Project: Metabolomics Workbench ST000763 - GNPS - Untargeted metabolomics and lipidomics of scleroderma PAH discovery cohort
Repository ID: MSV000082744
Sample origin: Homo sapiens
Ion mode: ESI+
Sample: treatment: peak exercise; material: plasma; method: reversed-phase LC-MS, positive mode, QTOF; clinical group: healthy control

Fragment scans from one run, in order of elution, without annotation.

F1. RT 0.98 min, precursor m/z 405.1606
strong (>30%): 405.165
medium (5-30%): 349.097 133.064 293.031 337.184 388.177 187.107
weak (<5%): 159.116 369.301 175.014 388.196 254.135 359.153 322.228 134.070 322.151 105.073 193.084 227.044 387.212 164.156 304.193

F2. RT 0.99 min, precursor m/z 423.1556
strong (>30%): 423.159
medium (5-30%): 406.165 350.097
weak (<5%): 346.022 405.160 157.131 289.151 349.094 338.203 271.133 322.184 175.014 350.126 294.039 271.144 378.203 362.886 214.991 85.030

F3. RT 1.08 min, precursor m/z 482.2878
strong (>30%): 447.345 465.360 184.073 429.329 100.114 411.326
medium (5-30%): 401.339 279.232 387.324 283.178 464.313 333.248 383.327 299.265 422.178 249.113 315.236 83.086 257.219 419.358 345.280 393.322

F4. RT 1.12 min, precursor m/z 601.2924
strong (>30%): 335.126
medium (5-30%): 416.260 516.313 289.157 415.214 415.250 543.332 416.225
weak (<5%): 566.440 541.340 416.202 483.253 289.143 335.210 584.253 539.236 516.288 502.289 477.839 119.085 416.246 100.115

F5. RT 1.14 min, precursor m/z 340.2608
strong (>30%): 74.098 340.260
medium (5-30%): 305.250
weak (<5%): 323.258 256.192 100.113 267.184 133.070 88.115 98.983 267.165 102.125 283.114 211.112 253.152 183.110 298.174 157.096 149.029 134.069 206.120 173.100

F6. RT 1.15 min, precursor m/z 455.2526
strong (>30%): 455.255 59.063
weak (<5%): 119.085 437.361 100.117 335.179 401.334 419.346 395.149 395.219 391.351 395.355 101.114 247.176 58.889 133.061

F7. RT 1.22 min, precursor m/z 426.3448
strong (>30%): 100.113 133.064
medium (5-30%): 134.066 292.159 233.122 135.077 85.030 88.113 291.155 391.280 83.086 391.309 119.088 88.078 250.128 188.119 391.327 390.347 193.123 184.196 325.132 141.093

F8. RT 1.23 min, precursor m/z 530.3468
strong (>30%): 88.114 281.248 317.270 513.414
medium (5-30%): 299.256 389.269 249.111 88.077 495.400 477.387 100.115 263.236 245.228 291.163 119.085 133.067 231.104 470.165 179.144 471.239 459.379 184.074

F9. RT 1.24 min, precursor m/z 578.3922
strong (>30%): 520.340
medium (5-30%): 184.073 578.393 502.329
weak (<5%): 104.108 561.277 451.166

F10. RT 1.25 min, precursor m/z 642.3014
strong (>30%): 642.304
medium (5-30%): 582.286 343.196 526.262
weak (<5%): 479.190 104.108 625.275 598.260 589.438 459.280 477.180 399.224 523.226 523.210 463.193 211.206 598.286 539.192 580.270 544.347 133.081 640.251

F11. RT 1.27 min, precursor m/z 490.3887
strong (>30%): 490.382
medium (5-30%): 100.114 473.356 59.062 251.124 431.167 473.291 473.263 249.116
weak (<5%): 244.133 83.086 455.362 135.071 133.068 250.125 391.283 311.176 120.090 473.378 431.130 431.182 319.046

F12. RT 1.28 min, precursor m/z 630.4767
strong (>30%): 630.476
medium (5-30%): 572.337 459.283 184.073 613.450
weak (<5%): 133.086 177.111 570.283 89.062 279.238 281.248 100.113 520.348 595.488 628.479 570.338 243.224 613.419 595.445

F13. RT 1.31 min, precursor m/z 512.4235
strong (>30%): 495.400 477.393 327.202 459.381 441.370 431.384
medium (5-30%): 100.114 133.085 361.309 283.177 177.109 89.062 423.351 345.280 184.074 381.272 413.330
weak (<5%): 319.264 467.381 395.312 317.247 385.299

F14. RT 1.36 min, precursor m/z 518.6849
strong (>30%): 459.248 313.275
medium (5-30%): 146.981 455.186 88.113 500.395
weak (<5%): 184.072 456.193 487.759 488.255 100.112 86.099 516.694 104.103

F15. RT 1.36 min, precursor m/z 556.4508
strong (>30%): 521.421 556.445 539.431 503.410
medium (5-30%): 371.230 498.349 391.361 485.401 379.286 415.281
weak (<5%): 100.113 223.170 184.072 133.086 177.109 457.255 467.382 393.371 343.258 405.370 542.317 361.269

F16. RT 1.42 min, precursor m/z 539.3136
strong (>30%): 521.420 539.315 503.407 504.413
medium (5-30%): 522.424 391.357 485.399 467.389 486.401 468.390 343.262 379.284 223.171
weak (<5%): 405.372 391.149 371.297 100.113 407.315 104.107 279.231 521.356 393.374

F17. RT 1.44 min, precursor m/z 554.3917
strong (>30%): 496.341 184.074
medium (5-30%): 554.394 478.328
weak (<5%): 537.414 519.404 501.390

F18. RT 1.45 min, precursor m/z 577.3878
strong (>30%): 517.356 478.294
medium (5-30%): 559.368 478.200 59.064 337.275 559.473 517.246 497.423 349.167 456.195
weak (<5%): 519.334 88.115 460.288 495.371 460.274 306.281 480.436 460.192 519.319 560.415 559.417

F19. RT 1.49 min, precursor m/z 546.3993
strong (>30%): 184.074 528.343
medium (5-30%): 104.108 529.372
weak (<5%): 125.000 86.098 544.617 363.289 258.109

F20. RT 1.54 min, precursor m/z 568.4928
strong (>30%): 509.263
medium (5-30%): 568.495 100.113 104.108
weak (<5%): 146.982 363.290 469.391 551.398 385.273 566.526 496.334 184.075 508.335 533.430 371.228 465.237

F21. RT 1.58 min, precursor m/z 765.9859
strong (>30%): 518.321
medium (5-30%): 765.987 459.248 519.326
weak (<5%): 104.108 599.439 496.339

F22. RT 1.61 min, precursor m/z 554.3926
strong (>30%): 496.339
medium (5-30%): 554.393 184.074 478.329
weak (<5%): 104.108

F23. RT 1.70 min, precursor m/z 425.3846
strong (>30%): 239.149 408.341 240.152
medium (5-30%): 133.086 89.061 134.089 177.112
weak (<5%): 90.065 178.116 151.097 195.123 408.262 407.334 326.287 196.124 407.256 152.098 325.282

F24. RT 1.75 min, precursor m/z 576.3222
strong (>30%): 435.168 477.217 576.320
medium (5-30%): 229.003 183.042 100.113 379.105 520.342
weak (<5%): 165.031 184.075 559.289 417.162 558.453 271.049 119.087 423.203 117.010 559.817 433.150

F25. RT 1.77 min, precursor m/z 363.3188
strong (>30%): 195.122 133.087
medium (5-30%): 303.220 89.060 251.049 197.100 177.114 345.250 345.282 151.099 321.198 313.165 305.169 242.948 59.064 221.103 197.135 242.993
weak (<5%): 149.022 303.204 262.158 100.116

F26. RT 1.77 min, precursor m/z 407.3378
strong (>30%): 325.211 239.146 88.114 347.191 389.343 324.198 89.062 305.254 155.008 365.221 307.172
medium (5-30%): 324.170 319.187 195.115 221.130 347.209 85.103 197.058 100.114 308.172 133.086 127.081

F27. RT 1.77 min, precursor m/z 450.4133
strong (>30%): 450.414 88.114 433.154
medium (5-30%): 100.113
weak (<5%): 408.264 432.360 88.078 147.115 331.152 309.191 433.342 147.082 223.051 387.334 217.125 196.139 321.033 415.320 415.302 414.353 392.236 397.311

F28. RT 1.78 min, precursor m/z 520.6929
strong (>30%): 184.073 104.108 100.113 461.263
medium (5-30%): 502.409 502.345 502.391 457.207 465.167 401.202 221.147 86.100 279.234 484.379 402.338 390.340 384.288 147.013 503.403 102.125
weak (<5%): 133.083 485.388

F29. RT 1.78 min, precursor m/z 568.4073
strong (>30%): 510.356
medium (5-30%): 184.074 568.405 100.112
weak (<5%): 492.345 509.261 465.233 533.434 551.293 523.353 550.464

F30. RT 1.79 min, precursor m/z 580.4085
strong (>30%): 522.355
medium (5-30%): 580.406 184.073 504.345
weak (<5%): 104.107

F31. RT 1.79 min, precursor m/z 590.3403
strong (>30%): 435.170 590.337 491.231
medium (5-30%): 229.002 183.041 379.108
weak (<5%): 100.114 165.031 184.071 510.434 417.163 493.424 117.010 573.456

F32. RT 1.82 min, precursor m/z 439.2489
strong (>30%): 319.195
medium (5-30%): 439.248 379.215
weak (<5%): 320.197 422.352 135.081 207.100 305.173 379.253 263.127 159.117 119.086 318.182 327.289 133.065

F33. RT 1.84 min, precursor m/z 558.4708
strong (>30%): 281.248 317.268 558.469 523.435 541.446
medium (5-30%): 299.259 505.427 263.237 189.164 245.227 225.184 417.298 207.174 127.112
weak (<5%): 487.420 540.451 261.204 155.145 133.102 415.208 161.133 220.178

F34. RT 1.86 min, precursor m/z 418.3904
strong (>30%): 418.389 100.113
weak (<5%): 383.323 83.086 345.208 88.117 317.148 401.245 271.129 319.188 319.210 95.092 358.236 337.266 305.208 401.314 195.106 319.197 289.145 159.119 159.081 252.182

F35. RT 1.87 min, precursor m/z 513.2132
strong (>30%): 457.151 513.211
weak (<5%): 184.074 495.351 186.077 496.408 185.079 478.386 250.985 393.186 442.381 104.107 435.279

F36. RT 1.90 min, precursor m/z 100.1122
strong (>30%): 55.058 83.088 100.114
weak (<5%): 53.042

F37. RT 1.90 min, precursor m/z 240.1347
strong (>30%): 240.134 127.088
medium (5-30%): 85.042 198.090 158.153 195.131
weak (<5%): 164.079 180.976 198.165 103.041 198.124 106.032 149.026 181.103 157.095 223.122 222.188 139.122 84.081 127.052 198.108 196.146

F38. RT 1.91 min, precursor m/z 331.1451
strong (>30%): 235.148 220.125
medium (5-30%): 331.143 205.101 313.137 281.112 223.148 149.025 91.055
weak (<5%): 206.090 176.988 219.116 314.131 314.150 150.030 98.987 92.058 234.140 225.071 80.973 221.131 314.169

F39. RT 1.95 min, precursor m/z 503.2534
strong (>30%): 503.258 447.191 313.121
weak (<5%): 283.104 171.119 227.044 485.405 175.012 369.193 229.006 257.058 435.181 467.382 460.243 183.045 119.087 83.050 133.065 443.270 439.386 151.028 371.294

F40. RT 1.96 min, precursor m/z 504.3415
strong (>30%): 504.342 445.266
medium (5-30%): 448.196
weak (<5%): 314.121 417.113 104.105 313.124 401.085 100.113 417.127 171.117 369.187 451.349 447.203 133.068 83.048 281.066 146.982 487.249 487.283 487.361 88.111

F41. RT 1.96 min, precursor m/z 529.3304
strong (>30%): 529.330
medium (5-30%): 492.349 329.204 499.790 104.107 330.210 445.200 328.202
weak (<5%): 512.415 473.125 433.202 89.058 492.294 489.229 184.073 470.288 90.061 133.089 240.098 162.944 178.113 222.134

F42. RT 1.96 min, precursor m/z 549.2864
strong (>30%): 532.275
medium (5-30%): 119.086 184.074 120.089 531.365 490.238 59.063 263.128 398.201
weak (<5%): 133.066 433.155 104.109 264.131 489.220 412.181 185.076 377.091 504.258 489.321 506.304 531.276 411.183

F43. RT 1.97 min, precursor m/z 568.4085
strong (>30%): 510.355
medium (5-30%): 568.409 184.074 492.343
weak (<5%): 104.108

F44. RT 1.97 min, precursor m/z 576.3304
strong (>30%): 576.326 531.270
medium (5-30%): 88.114 119.086 263.128
weak (<5%): 397.200 133.066 411.183 433.154 307.122 88.077 235.153 574.486 279.125 247.138 520.229 261.111 574.461 111.046 184.075 199.110 135.084

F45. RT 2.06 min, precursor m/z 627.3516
strong (>30%): 627.343 97.077
medium (5-30%): 139.123
weak (<5%): 592.462 567.251 610.481 574.457 565.373 556.448 567.375 592.496 295.228 447.277 510.318 416.257 567.308 610.260 610.286 507.285 507.320 119.085 219.175

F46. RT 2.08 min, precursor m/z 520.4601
strong (>30%): 520.458 503.255
medium (5-30%): 447.192 100.112 313.120
weak (<5%): 184.072 283.110 369.183 239.148 171.116 257.058 502.330 421.352 227.044 503.399 83.086 502.399 83.050 133.064 175.015

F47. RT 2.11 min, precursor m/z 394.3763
strong (>30%): 195.123 377.328
medium (5-30%): 133.086 89.061 177.112
weak (<5%): 151.097 107.070

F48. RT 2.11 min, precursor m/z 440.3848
strong (>30%): 440.384 423.357 241.154 240.152
medium (5-30%): 239.147 133.086 89.061 134.089
weak (<5%): 405.341 135.090 387.325 196.125 177.113 423.268 91.069 90.063 178.115 179.115 195.123 380.197 179.124 88.115

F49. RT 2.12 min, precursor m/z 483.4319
strong (>30%): 283.175 284.179 466.381
medium (5-30%): 133.085 89.061 177.112 134.090 178.115 90.063
weak (<5%): 240.151 195.125 221.136 447.388 295.182

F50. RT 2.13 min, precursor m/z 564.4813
strong (>30%): 547.434 529.423 433.333
medium (5-30%): 511.419 415.319 397.303 547.259 493.399 447.344 100.114 511.394 279.235 529.449 119.087 279.121 504.261 375.327 283.176 562.705 547.322 235.147
weak (<5%): 379.294

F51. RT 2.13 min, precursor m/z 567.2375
strong (>30%): 567.234
medium (5-30%): 59.063 507.325
weak (<5%): 532.436 507.247 504.409 550.440 549.461 177.139

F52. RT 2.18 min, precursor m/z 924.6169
strong (>30%): 394.352 377.325
medium (5-30%): 195.123 924.617
weak (<5%): 531.267 553.265 864.518 570.241 548.337

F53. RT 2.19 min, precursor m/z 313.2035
strong (>30%): 295.195 149.024 91.056
medium (5-30%): 205.083 296.236
weak (<5%): 296.207 296.168 239.068 214.120 214.156 295.228 121.029 65.041 184.101 155.075 145.103 133.061 101.112 221.155 212.068

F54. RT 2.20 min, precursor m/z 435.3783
strong (>30%): 435.375
medium (5-30%): 59.063 377.189 229.001 399.318 352.196
weak (<5%): 377.209 417.329 391.282 102.130 100.114 84.079 417.339 352.164 183.039 279.218 399.291 352.149 352.217 303.248 295.196 279.232

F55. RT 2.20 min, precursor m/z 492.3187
strong (>30%): 475.378 475.295 251.201 363.171 457.366
medium (5-30%): 419.234 307.109 439.357 251.048 223.170 429.374 355.257
weak (<5%): 415.357 295.201 490.775 215.177 363.253 205.158 135.081 391.287 235.171 195.139

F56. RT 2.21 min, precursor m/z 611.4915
strong (>30%): 551.435 295.194
medium (5-30%): 576.472 594.483 611.491 558.455 524.370
weak (<5%): 279.232 184.075 355.214 280.234 277.216 404.360 278.222 551.270 313.204 540.438 593.467 553.255 296.206 491.332 392.357

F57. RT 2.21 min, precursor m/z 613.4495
strong (>30%): 613.441 578.484 596.495 553.252 560.474
medium (5-30%): 553.437 392.365 436.347
weak (<5%): 406.376 279.231 280.234 542.467 297.201 296.194 435.344 405.369 552.436 295.195 595.429 391.356 376.366 464.385

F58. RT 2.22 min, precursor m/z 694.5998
strong (>30%): 694.595 574.419
medium (5-30%): 634.436 579.538 100.113 573.416
weak (<5%): 577.479 378.200 633.435 377.196 595.489 635.371 633.475 83.086 592.425 279.234 577.461 636.421 636.453 634.501 559.465 184.075

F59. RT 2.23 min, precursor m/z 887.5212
strong (>30%): 399.309 631.432 631.399 827.549 887.525
medium (5-30%): 355.283 846.625 829.656 827.497 631.310 631.283 356.286 869.539 356.278 617.458 184.074 846.650 827.434 827.612 767.488 767.542 759.442

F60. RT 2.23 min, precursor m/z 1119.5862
strong (>30%): 589.326
weak (<5%): 1059.727 524.372 631.376 546.365 546.339 547.364 525.383 59.062

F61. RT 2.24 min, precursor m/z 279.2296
strong (>30%): 149.023 98.976 159.032 201.046 158.997 279.229
medium (5-30%): 219.090 219.054 205.086 173.051 121.027
weak (<5%): 81.071 95.088 237.172 177.047 196.105 171.038 54.988 129.073 219.014 123.119 237.102

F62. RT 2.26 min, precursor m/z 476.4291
strong (>30%): 296.197 295.194 476.431
medium (5-30%): 356.217 356.253 416.273 355.220 100.113 459.278
weak (<5%): 415.280 441.321 355.249 355.277 314.212 310.155 350.229 458.353 355.204 393.221 374.215 459.241 393.230

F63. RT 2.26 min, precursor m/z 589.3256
strong (>30%): 589.327
medium (5-30%): 59.064
weak (<5%): 311.254 529.330 572.492 531.273 587.538 434.159 101.110
